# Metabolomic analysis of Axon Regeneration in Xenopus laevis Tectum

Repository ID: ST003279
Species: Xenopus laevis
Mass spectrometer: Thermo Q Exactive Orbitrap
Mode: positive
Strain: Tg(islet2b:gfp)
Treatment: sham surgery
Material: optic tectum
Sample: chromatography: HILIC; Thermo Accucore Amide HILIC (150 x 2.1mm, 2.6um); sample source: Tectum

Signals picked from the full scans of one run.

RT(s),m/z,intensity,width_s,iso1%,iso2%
864,104.107,9.4e6,3,-,-
865,74.097,1.5e6,3,-,-
867,104.107,2.0e7,4,0,-
867,284.330,9.6e6,7,-,-
867,86.097,6.2e6,8,-,-
867,113.107,2.8e6,3,8,-
867,102.092,2.3e6,7,5,1
867,167.154,1.8e6,6,-,-
871,74.097,5.1e6,4,-,-
871,113.107,1.9e6,4,-,-
871,285.334,1.9e6,7,-,-
871,105.042,1.6e6,4,5,-
871,298.310,1.5e6,7,19,-
871,332.330,1.4e6,7,23,4
872,104.107,3.3e6,6,-,-
879,104.107,1.9e7,3,-,-
883,104.107,3.7e7,4,0,-
883,284.330,1.1e7,7,21,2
883,86.097,1.1e7,3,0,-
883,74.097,6.6e6,6,4,-
883,102.092,3.9e6,5,4,1
883,113.107,3.6e6,7,8,-
883,105.042,3.0e6,5,4,-
883,88.112,2.3e6,4,5,-
883,167.154,1.9e6,6,10,3
883,105.111,1.9e6,5,2,-
883,332.330,1.8e6,7,24,-
883,298.310,1.7e6,7,23,2
883,79.990,1.5e6,5,2,7
883,83.061,1.4e6,4,5,-
883,304.299,1.3e6,7,20,3
885,86.097,2.4e6,4,-,-
888,104.107,1.1e7,5,-,-
891,104.107,1.2e7,4,-,-
891,74.097,2.2e6,8,-,-
892,284.331,9.0e6,4,19,2
892,167.154,1.7e6,4,10,2
892,298.310,1.5e6,4,21,2
892,332.330,1.4e6,4,23,3
894,104.107,8.4e6,4,-,-
894,86.097,2.8e6,4,-,-
899,284.330,2.2e6,4,20,2
